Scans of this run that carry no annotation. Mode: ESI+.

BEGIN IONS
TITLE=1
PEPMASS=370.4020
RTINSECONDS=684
142.164 4
198.221 5
212.240 3
240.268 3
268.297 4
282.314 100
283.317 24
284.332 9
300.326 50
301.328 12
326.376 3
368.423 11
370.404 8
END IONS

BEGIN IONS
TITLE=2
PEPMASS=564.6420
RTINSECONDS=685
256.299 1
281.291 1
282.279 16
283.282 4
284.289 1
284.329 1
299.305 4
300.310 1
309.324 2
310.309 15
311.310 3
312.362 1
327.334 3
328.352 1
562.625 2
564.642 100
END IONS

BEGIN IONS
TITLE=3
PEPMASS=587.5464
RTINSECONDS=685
212.212 1
263.161 1
284.330 2
303.236 1
349.198 1
427.181 1
484.030 1
585.549 1
587.547 100
END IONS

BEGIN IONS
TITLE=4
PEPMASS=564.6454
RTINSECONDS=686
256.298 1
281.297 5
282.279 27
283.280 6
284.329 1
299.304 6
300.303 1
309.327 4
310.310 22
311.312 5
312.364 1
327.335 4
328.342 1
562.635 2
564.643 100
END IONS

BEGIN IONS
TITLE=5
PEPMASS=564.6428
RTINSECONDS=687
281.297 4
282.279 31
283.283 4
284.330 1
299.305 4
300.313 1
309.325 6
310.311 27
311.311 5
312.358 1
327.337 4
328.349 1
562.623 2
564.643 100
END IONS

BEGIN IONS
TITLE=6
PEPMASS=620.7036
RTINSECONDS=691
169.166 7
170.995 6
204.976 7
267.274 7
268.931 9
269.004 6
270.010 7
289.928 6
291.938 13
296.153 9
300.288 12
300.327 36
333.942 11
340.389 6
349.985 8
353.964 16
354.368 6
371.964 7
375.965 6
389.287 7
393.918 7
411.976 10
415.972 18
417.967 7
426.462 6
456.001 8
457.985 7
477.991 22
519.998 7
536.621 7
540.010 67
558.023 20
560.977 8
618.674 12
620.704 100
END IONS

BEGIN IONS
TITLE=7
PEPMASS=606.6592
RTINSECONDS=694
97.109 7
225.200 6
267.262 11
282.276 12
282.327 6
284.299 10
296.331 10
300.329 5
310.307 7
323.328 20
324.333 7
324.361 8
327.338 5
328.353 10
352.367 7
352.397 30
353.399 7
356.397 7
366.400 5
370.365 5
584.446 7
590.662 8
603.422 5
604.664 12
606.652 100
END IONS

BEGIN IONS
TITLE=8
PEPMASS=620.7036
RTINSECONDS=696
115.970 11
225.938 12
228.000 11
233.003 10
248.975 18
269.925 11
270.015 10
284.297 13
287.935 12
288.989 16
289.957 11
290.910 10
301.336 11
330.996 10
331.953 19
333.942 15
338.333 11
340.393 18
352.921 10
375.111 11
383.291 10
393.971 14
395.966 18
413.982 20
416.955 11
455.989 33
457.982 13
475.985 20
477.989 26
519.992 12
540.004 59
541.041 11
558.012 19
559.027 11
618.688 29
620.701 100
END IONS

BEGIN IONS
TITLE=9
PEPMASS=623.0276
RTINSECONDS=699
125.989 12
185.033 13
186.966 20
203.967 12
208.959 12
211.222 14
245.933 22
250.908 13
264.021 14
264.904 12
270.286 15
282.264 13
288.983 14
289.983 15
300.282 28
300.328 32
331.941 16
331.962 17
395.962 19
405.130 15
412.255 14
415.975 31
417.938 12
429.256 16
455.990 35
457.985 24
475.995 75
477.992 33
478.026 20
540.000 46
541.039 16
558.023 25
574.347 13
620.712 100
621.416 13
623.035 99
END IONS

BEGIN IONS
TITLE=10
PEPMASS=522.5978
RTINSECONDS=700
97.029 5
115.962 5
117.962 5
187.013 5
203.022 8
224.039 5
256.303 4
262.144 4
268.304 10
279.092 7
282.309 12
296.327 5
312.355 5
328.353 14
329.356 5
450.508 4
474.988 4
519.328 5
522.592 100
END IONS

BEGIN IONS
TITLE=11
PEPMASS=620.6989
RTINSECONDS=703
139.990 11
168.020 10
206.965 13
207.979 9
233.025 10
249.098 13
250.932 9
259.950 9
276.261 10
282.312 26
287.941 10
296.271 9
300.327 23
312.371 16
338.368 16
349.966 23
351.955 17
354.937 10
367.414 10
393.961 9
393.985 11
396.406 10
396.952 9
415.973 16
433.984 10
457.985 13
463.402 10
475.990 16
477.990 57
520.992 9
539.965 15
540.007 100
541.015 9
558.012 34
618.707 9
END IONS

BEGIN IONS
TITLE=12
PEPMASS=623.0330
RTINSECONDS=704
233.225 8
265.941 9
267.941 8
269.943 11
287.112 10
290.924 23
291.943 9
292.939 10
300.292 10
312.309 8
312.373 8
324.355 9
333.945 10
351.906 13
351.954 11
373.925 11
384.418 10
393.958 14
413.981 15
415.973 23
416.970 10
455.975 11
458.978 11
475.996 18
477.988 42
494.009 10
539.918 11
540.008 64
540.999 16
558.010 55
603.686 14
619.705 9
620.580 10
620.700 100
621.422 11
623.035 77
END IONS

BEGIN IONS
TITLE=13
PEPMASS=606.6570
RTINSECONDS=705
195.122 5
233.081 6
233.108 6
247.246 6
270.312 5
284.291 7
296.331 20
323.327 16
324.336 5
352.397 14
354.371 6
370.364 5
434.393 6
520.586 7
590.664 7
604.663 14
606.652 100
END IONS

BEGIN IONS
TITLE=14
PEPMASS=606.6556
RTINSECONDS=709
116.077 8
195.103 7
267.274 23
267.321 7
282.271 6
282.311 13
284.308 11
296.330 20
297.337 9
298.309 8
310.342 12
323.328 11
324.326 11
326.162 7
326.391 9
338.387 8
352.401 21
354.370 7
357.394 8
397.301 8
604.672 13
606.656 100
END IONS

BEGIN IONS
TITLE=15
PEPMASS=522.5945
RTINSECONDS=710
102.132 6
156.176 7
187.027 9
244.258 6
269.295 6
282.298 5
284.329 10
296.331 6
300.324 9
328.360 15
356.392 13
382.296 6
520.574 10
522.595 100
END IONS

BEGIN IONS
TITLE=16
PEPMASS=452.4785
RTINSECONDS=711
181.090 8
259.289 6
294.187 6
300.342 5
338.371 11
340.354 7
366.405 5
417.792 7
434.490 6
452.481 100
END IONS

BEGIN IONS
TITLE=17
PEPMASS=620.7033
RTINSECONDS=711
123.049 10
185.799 10
186.960 8
204.984 13
208.019 10
247.930 8
268.242 8
269.943 16
282.279 16
300.294 15
300.333 16
301.326 8
332.933 10
340.392 13
351.973 17
353.957 8
354.372 9
393.954 23
414.985 11
415.987 23
416.969 14
428.028 9
455.996 40
458.981 8
475.988 11
477.989 34
479.008 11
537.002 8
540.001 36
541.025 10
542.012 8
558.022 51
617.435 9
617.560 8
618.700 16
620.707 100
END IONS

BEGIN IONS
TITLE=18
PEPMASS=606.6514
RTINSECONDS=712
97.110 7
123.045 5
207.105 6
267.270 7
284.282 5
286.280 5
296.324 13
299.303 7
300.311 5
323.328 6
326.384 6
328.356 9
340.397 8
341.384 5
350.320 6
352.393 11
363.005 6
436.472 6
502.461 5
590.681 6
604.404 5
604.592 5
604.635 6
606.654 100
END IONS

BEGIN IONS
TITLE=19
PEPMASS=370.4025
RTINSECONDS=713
111.122 8
128.146 7
170.192 8
195.008 5
195.099 6
198.219 14
212.239 9
240.236 7
268.159 5
282.314 100
283.316 21
284.320 6
300.326 65
301.324 18
310.339 8
338.373 26
339.383 14
368.417 44
END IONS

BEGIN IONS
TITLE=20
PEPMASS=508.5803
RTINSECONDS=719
111.123 1
185.014 1
200.239 2
249.102 1
255.287 1
256.301 4
257.308 1
272.293 2
283.266 2
284.327 5
294.312 1
299.836 1
336.317 1
338.374 4
352.353 1
354.412 1
356.389 19
357.392 3
384.433 1
421.517 1
508.580 100
END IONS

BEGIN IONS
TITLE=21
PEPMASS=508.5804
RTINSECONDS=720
179.039 1
195.097 1
219.132 1
245.028 1
256.293 2
267.271 1
272.296 3
283.272 1
284.329 3
300.324 1
338.372 2
354.355 1
356.388 15
357.391 5
505.316 1
508.579 100
END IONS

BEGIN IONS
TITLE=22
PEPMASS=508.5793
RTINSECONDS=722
200.239 1
212.235 1
255.235 1
256.242 2
256.296 2
272.295 1
283.821 1
284.326 3
285.342 1
296.294 2
305.207 1
338.383 2
356.311 1
356.344 1
356.388 11
357.392 3
358.362 1
398.368 1
405.785 1
508.580 100
END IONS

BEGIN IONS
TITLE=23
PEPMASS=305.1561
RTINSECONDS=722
212.236 6
245.134 4
305.154 100
END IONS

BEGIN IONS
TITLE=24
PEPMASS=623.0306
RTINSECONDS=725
125.995 12
183.960 8
204.977 8
209.160 9
243.939 16
245.938 10
269.935 14
282.282 8
289.951 10
291.937 14
300.326 22
305.153 8
331.955 12
336.948 7
349.965 7
351.959 10
354.952 9
393.968 28
394.946 12
395.966 13
413.972 32
414.978 7
415.965 15
455.978 28
475.990 22
477.991 46
478.983 8
519.999 9
540.001 93
541.004 23
558.018 29
619.429 7
620.647 8
620.703 75
621.420 18
623.032 100
END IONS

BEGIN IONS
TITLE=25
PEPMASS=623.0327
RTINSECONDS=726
207.982 6
212.917 6
248.978 9
267.952 6
269.936 10
270.284 8
282.278 22
290.010 9
291.942 9
300.291 6
300.320 12
311.297 6
331.956 11
347.969 6
351.958 14
352.940 7
353.954 9
368.388 6
391.985 12
393.974 29
394.957 6
413.966 23
415.971 22
416.957 9
455.987 32
457.982 10
475.993 20
477.994 37
540.004 100
540.994 11
558.019 33
559.009 12
607.668 6
620.708 62
621.433 13
623.032 87
END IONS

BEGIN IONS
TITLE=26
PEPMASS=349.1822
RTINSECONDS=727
146.073 4
293.140 4
330.328 4
347.165 14
349.183 100
END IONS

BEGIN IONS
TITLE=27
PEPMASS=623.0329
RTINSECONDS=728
125.995 5
185.033 4
206.972 7
243.945 5
289.947 8
290.927 7
292.927 5
300.290 5
300.322 5
309.951 6
311.946 6
331.955 10
333.944 6
351.963 8
352.012 4
353.953 7
371.959 6
373.967 9
393.969 28
413.983 14
414.960 4
415.973 16
416.969 5
455.987 26
456.989 4
457.981 11
475.991 32
477.992 43
478.991 5
539.917 6
540.007 100
541.007 16
558.018 24
559.013 6
620.701 26
623.032 97
END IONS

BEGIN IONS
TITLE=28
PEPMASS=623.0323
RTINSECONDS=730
125.996 4
247.932 4
248.976 4
267.942 5
269.938 4
287.946 10
288.924 4
289.942 9
290.932 4
291.939 4
331.953 15
333.945 5
349.970 4
351.958 10
354.937 4
371.966 4
373.965 8
391.963 6
393.970 19
395.961 4
411.978 4
413.974 16
415.970 10
455.989 24
457.985 8
475.990 18
477.989 33
478.981 6
540.007 100
541.004 15
558.018 31
620.704 9
621.419 4
623.030 97
END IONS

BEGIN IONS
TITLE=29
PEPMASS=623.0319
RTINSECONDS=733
125.994 6
200.960 7
216.924 8
226.953 12
245.942 4
248.984 5
267.939 4
269.933 12
270.978 6
274.931 5
287.944 5
289.945 5
291.938 8
329.957 4
331.953 11
351.963 7
353.951 10
354.940 4
371.964 7
373.967 4
391.976 4
393.971 22
413.980 11
415.974 16
433.988 4
455.984 18
457.974 6
475.993 19
477.988 48
478.983 5
540.002 100
541.002 9
558.016 32
559.032 5
602.041 4
623.032 90
END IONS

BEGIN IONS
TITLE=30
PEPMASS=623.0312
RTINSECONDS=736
125.994 5
204.977 5
245.942 3
247.928 4
248.976 5
269.934 5
289.944 6
329.955 5
331.955 8
351.959 7
352.948 5
353.958 5
393.971 20
395.966 4
413.976 17
415.969 13
416.961 4
455.985 23
457.978 10
475.995 21
476.995 4
477.989 36
479.000 5
540.008 87
541.006 18
558.014 33
623.032 100
END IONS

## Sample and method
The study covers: Trachymyrmex septentrionalis, Trichoderma sp. JKS1884
Acquired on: maXis
Extract: dichloromethane:methanol 2:1
Material: ants
Time: day 4
Treatment: PBS control
Study: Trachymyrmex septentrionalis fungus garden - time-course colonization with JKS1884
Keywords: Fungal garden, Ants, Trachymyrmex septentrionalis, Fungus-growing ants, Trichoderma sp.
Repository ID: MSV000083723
